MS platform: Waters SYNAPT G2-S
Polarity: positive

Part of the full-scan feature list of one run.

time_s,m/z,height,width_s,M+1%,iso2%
181,155.963,8.4e1,8,-,-
182,101.987,2.1e2,6,-,-
182,241.018,1.5e2,8,-,-
182,149.014,1.2e2,13,-,-
183,550.345,1.8e2,5,-,-
183,291.140,1.7e2,15,-,-
183,594.368,1.1e2,30,-,-
183,195.121,1.0e2,10,-,-
183,177.114,9.8e1,13,-,-
183,418.264,8.4e1,14,-,-
184,102.013,6.6e2,36,-,-
184,192.159,2.1e2,11,-,-
184,150.112,1.7e2,28,-,-
184,170.928,1.0e2,31,-,-
184,414.270,1.0e2,10,-,-
185,158.003,3.1e2,17,-,-
185,141.984,2.0e2,4,-,-
185,130.978,1.7e2,26,-,-
185,146.030,1.7e2,6,-,-
185,190.934,1.6e2,5,-,-
185,275.888,1.2e2,7,-,-
186,632.347,2.9e2,4,-,-
186,429.241,2.2e2,10,-,-
186,273.166,1.8e2,44,-,-
186,127.039,1.5e2,6,-,-
186,232.891,9.7e1,10,-,-
187,209.938,2.6e2,13,-,-
187,174.128,1.6e2,20,-,-
187,133.085,1.6e2,13,-,-
187,138.960,1.4e2,8,-,-
187,321.885,1.3e2,10,-,-
187,122.061,8.8e1,13,-,-
188,185.115,6.3e2,6,-,-
188,114.968,9.6e1,8,-,-
189,187.126,3.8e2,15,-,-
189,445.265,2.8e2,10,-,-
189,413.263,2.2e2,8,-,-
189,249.874,1.9e2,9,-,-
189,182.962,8.3e1,12,-,-
190,180.986,2.1e2,12,-,-
190,190.936,1.3e2,7,-,-
190,220.936,1.3e2,13,-,-
190,144.102,1.3e2,11,-,-
190,350.893,7.8e1,8,-,-
190,105.005,7.8e1,6,-,-
191,444.244,6.9e2,4,-,-
191,185.117,3.0e2,6,-,-
191,115.964,2.7e2,6,-,-
191,209.941,2.6e2,6,-,-
191,220.920,2.1e2,14,-,-
191,229.140,2.0e2,10,-,-
191,263.889,1.5e2,23,-,-
192,137.988,5.3e2,27,-,-
192,100.957,1.9e2,58,-,-
192,239.090,1.8e2,11,-,-
193,138.964,1.8e2,14,-,-
194,228.122,1.1e2,9,-,-
196,106.992,2.5e2,12,-,-
196,166.959,2.4e2,6,-,-
196,248.913,1.6e2,7,-,-
196,489.292,1.5e2,19,-,-
196,111.968,1.2e2,32,-,-
197,218.910,1.7e2,8,-,-
197,161.097,1.6e2,7,-,-
197,137.964,8.8e1,15,-,-
198,357.211,2.4e2,6,-,-
198,184.886,6.6e1,4,-,-
199,170.096,3.2e2,16,-,-
199,462.291,1.9e2,8,-,-
199,199.183,1.8e2,11,-,-
199,638.393,7.8e1,8,-,-
200,287.091,2.2e2,3,-,-
200,126.972,1.6e2,16,-,-
200,350.891,1.3e2,8,-,-
201,413.267,3.6e2,24,26,-
201,209.938,2.3e2,11,-,-
201,379.196,1.7e2,8,-,-
201,274.949,1.6e2,10,-,-
201,188.074,1.5e2,10,-,-
202,257.136,4.8e2,12,-,-
202,228.232,1.8e2,8,-,-
202,195.120,1.7e2,13,-,-
202,220.934,1.5e2,8,-,-
203,141.983,1.6e2,5,-,-
203,205.024,1.5e2,16,-,-
203,114.971,1.4e2,11,-,-
204,173.983,1.8e2,8,-,-
204,142.966,1.2e2,25,-,-
204,194.954,8.7e1,8,-,-
205,261.918,1.4e2,18,-,-
205,177.967,1.0e2,16,-,-
206,195.912,3.0e2,10,-,-
206,379.192,1.1e2,9,-,-
206,150.114,8.4e1,11,-,-
207,401.235,1.8e2,14,-,-
207,131.961,9.6e1,7,-,-
208,159.957,5.5e2,20,-,-
209,142.967,1.6e2,8,-,-
209,151.922,6.1e1,13,-,-
210,138.962,1.6e2,16,-,-
210,181.109,9.4e1,22,-,-
210,131.951,8.8e1,8,-,-
212,423.219,2.1e2,20,-,-
212,159.020,1.9e2,20,-,-
212,136.930,1.4e2,15,-,-
212,124.087,1.4e2,9,-,-
212,220.919,1.2e2,24,-,-
212,279.863,8.0e1,11,-,-
212,137.964,7.6e1,11,-,-
213,201.887,2.5e2,10,-,-
213,218.927,1.1e2,9,-,-
213,115.979,6.8e1,10,-,-
214,117.935,2.6e2,5,-,-
214,237.935,2.3e2,7,-,-
214,112.956,1.8e2,35,-,-
214,146.030,1.7e2,12,-,-
214,295.088,1.2e2,7,-,-
214,283.171,9.3e1,5,-,-
215,123.055,2.2e2,21,-,-
215,173.986,1.3e2,8,-,-
215,104.071,1.2e2,35,-,-
215,297.147,1.2e2,9,-,-
216,335.171,1.7e2,9,-,-
216,239.090,1.1e2,20,-,-
217,488.271,3.6e2,4,-,-
217,160.965,3.3e2,17,-,-
217,401.239,2.9e2,8,-,-
217,177.128,9.9e1,17,-,-
217,196.954,9.0e1,9,-,-
218,105.033,9.1e1,7,-,-
219,229.140,2.6e2,6,-,-
219,247.892,2.1e2,26,-,-
219,261.128,1.8e2,6,-,-
219,429.240,1.3e2,26,-,-
219,207.984,1.2e2,13,-,-
219,146.060,1.2e2,6,-,-
219,114.979,9.3e1,11,-,-
220,127.039,2.1e2,5,-,-
220,274.952,1.7e2,19,-,-
220,201.887,1.4e2,12,-,-
220,263.887,1.2e2,6,-,-
220,136.922,9.9e1,9,-,-
220,198.942,8.0e1,7,-,-
221,414.270,1.7e2,10,-,-
221,194.954,1.7e2,9,-,-
221,149.013,1.5e2,10,-,-
221,282.222,1.4e2,21,-,-
221,220.935,1.3e2,22,-,-
222,114.969,7.7e1,14,-,-
223,244.918,1.4e2,13,-,-
223,179.989,7.2e1,16,-,-
224,105.004,1.5e2,20,-,-
224,237.932,1.4e2,11,-,-
224,150.113,1.4e2,9,-,-
224,228.122,1.2e2,11,-,-
225,379.192,2.3e2,33,-,-
225,268.913,1.0e2,12,-,-
226,229.142,2.1e2,15,-,-
226,249.872,1.5e2,29,-,-
226,321.887,1.2e2,11,-,-
226,165.038,1.1e2,10,-,-
226,204.950,9.8e1,14,-,-
228,173.079,3.2e2,31,-,-
228,291.142,2.0e2,16,-,-
228,129.014,1.4e2,8,-,-
228,247.895,1.1e2,9,-,-
228,594.368,9.8e1,10,-,-
228,103.956,9.0e1,17,-,-
228,153.067,6.7e1,9,-,-
229,301.074,2.8e2,7,-,-
229,172.095,2.0e2,8,-,-
229,131.986,1.3e2,19,-,-
229,550.346,1.3e2,11,-,-
230,102.013,6.4e2,28,-,-
230,392.748,2.7e2,5,-,-
230,572.291,2.3e2,4,-,-
230,335.166,2.2e2,11,-,-
230,282.904,1.2e2,6,-,-
230,290.922,1.0e2,7,-,-
231,180.986,2.5e2,24,-,-
231,274.948,2.1e2,13,-,-
231,177.967,1.2e2,15,-,-
232,190.944,2.7e2,11,-,-
232,145.996,8.4e1,9,-,-
233,280.097,3.4e2,60,-,-
233,130.967,2.0e2,8,-,-
233,163.042,1.8e2,25,-,-
233,550.337,1.3e2,4,-,-
233,114.959,9.7e1,4,-,-
234,282.907,2.3e2,10,-,-
234,192.160,1.8e2,39,-,-
235,159.019,1.7e2,16,-,-
235,247.891,1.5e2,7,-,-
235,100.957,1.2e2,18,-,-
235,226.966,1.0e2,10,-,-
235,188.074,9.2e1,10,-,-
236,116.951,2.1e2,4,-,-
236,150.113,1.7e2,21,-,-
236,462.295,1.5e2,7,-,-
236,261.919,1.5e2,22,-,-
